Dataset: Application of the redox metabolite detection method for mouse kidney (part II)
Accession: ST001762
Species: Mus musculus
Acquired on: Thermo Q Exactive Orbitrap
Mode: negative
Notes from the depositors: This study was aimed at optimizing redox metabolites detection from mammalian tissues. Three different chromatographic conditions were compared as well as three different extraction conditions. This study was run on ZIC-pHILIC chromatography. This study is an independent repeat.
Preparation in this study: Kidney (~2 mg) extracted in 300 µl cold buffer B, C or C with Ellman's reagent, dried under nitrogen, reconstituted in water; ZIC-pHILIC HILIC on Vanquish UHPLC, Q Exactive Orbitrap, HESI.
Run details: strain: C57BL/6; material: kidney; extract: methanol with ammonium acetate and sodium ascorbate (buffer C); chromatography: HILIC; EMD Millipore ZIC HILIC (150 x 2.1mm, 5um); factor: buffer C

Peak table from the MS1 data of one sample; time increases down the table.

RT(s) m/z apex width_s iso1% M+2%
453 303.036 8.4e4 16 - -
453 243.051 8.0e4 9 - -
454 475.096 8.1e4 15 - -
455 400.155 1.0e5 16 - -
455 171.848 8.7e4 7 - -
455 220.767 8.1e4 12 - -
456 271.949 1.5e5 12 - -
456 302.007 1.6e5 12 - -
456 222.765 1.5e5 13 - -
456 254.933 1.2e5 13 - -
456 132.030 1.1e5 22 - -
456 172.025 8.0e4 19 - -
456 329.964 8.0e4 12 - -
458 300.009 1.5e5 12 - -
458 140.919 1.4e5 16 - -
458 201.041 1.3e5 21 - -
458 269.962 1.3e5 10 - -
458 252.935 1.2e5 9 - -
458 271.960 9.5e4 9 - -
459 78.919 4.3e5 16 - -
459 80.917 4.0e5 19 - -
459 359.024 2.0e5 9 - -
459 191.039 1.9e5 28 - -
459 347.135 1.8e5 13 - -
459 151.997 1.8e5 18 - -
459 323.079 1.6e5 8 16 -
459 141.092 1.4e5 19 - -
459 288.957 8.3e4 9 - -
460 432.083 1.7e5 7 7 -
461 141.067 5.0e5 16 - -
461 163.016 3.5e5 21 - -
461 217.119 3.3e5 15 - -
461 377.034 2.4e5 16 - -
461 287.052 2.0e5 18 - -
461 142.917 1.6e5 12 - -
461 159.066 1.5e5 16 - -
461 418.184 1.3e5 10 24 -
461 234.062 1.1e5 12 - -
461 125.900 1.1e5 6 - -
461 131.018 8.6e4 25 - -
462 381.049 2.0e5 9 - -
462 362.987 1.7e5 10 24 -
462 315.034 1.6e5 12 - -
462 424.056 1.5e5 21 - -
462 178.815 1.4e5 18 - -
462 228.088 1.3e5 10 - -
462 344.976 1.2e5 11 - -
462 378.049 1.1e5 12 - -
462 336.990 1.1e5 7 - -
462 273.146 8.7e4 16 - -
462 253.119 8.6e4 13 - -
462 175.013 7.9e4 30 - -
463 363.038 6.9e5 17 13 -
463 359.048 3.9e5 20 17 8
463 373.063 2.7e5 25 - -
463 376.050 1.1e5 10 - -
463 266.002 1.0e5 16 - -
463 111.020 9.9e4 13 - -
463 395.045 8.7e4 13 - -
463 535.053 8.6e4 10 53 -
465 385.119 9.4e4 16 39 -
465 277.086 6.5e5 14 17 7
465 163.031 5.8e5 24 - -
465 175.061 3.2e5 18 - -
465 159.078 2.7e5 15 - -
465 185.007 2.5e5 24 - -
465 362.042 1.8e5 13 - -
465 370.063 1.4e5 16 - -
465 144.111 9.9e4 89 - -
465 362.054 9.6e4 13 - -
465 222.044 8.6e4 6 - -
465 235.121 8.1e4 4 - -
466 266.998 3.9e5 19 - -
466 400.110 2.1e5 22 - -
466 332.147 1.6e5 10 30 -
466 345.027 1.5e5 13 - -
466 141.017 1.4e5 22 - -
466 365.013 1.2e5 17 - -
466 180.813 1.1e5 4 - -
466 414.072 9.4e4 19 - -
468 163.018 6.9e5 12 - -
468 384.116 5.8e5 31 - -
468 356.056 4.8e5 28 25 -
468 353.036 3.4e5 15 13 -
468 116.035 1.8e5 19 - -
468 240.052 1.8e5 12 - -
468 377.059 1.1e5 14 5 -
468 137.034 9.6e4 12 - -
468 94.993 9.5e4 55 - -
468 380.065 8.4e4 19 - -
469 332.057 4.4e5 16 - -
469 162.969 8.8e4 10 - -
469 492.158 8.7e4 9 - -
471 256.059 1.8e5 14 27 43
471 242.115 1.5e5 18 - -
471 154.999 1.3e5 27 - -
471 351.074 1.0e5 15 - -
471 305.045 1.0e5 4 - -
471 431.031 8.2e4 20 - -
472 369.014 3.8e5 15 13 -
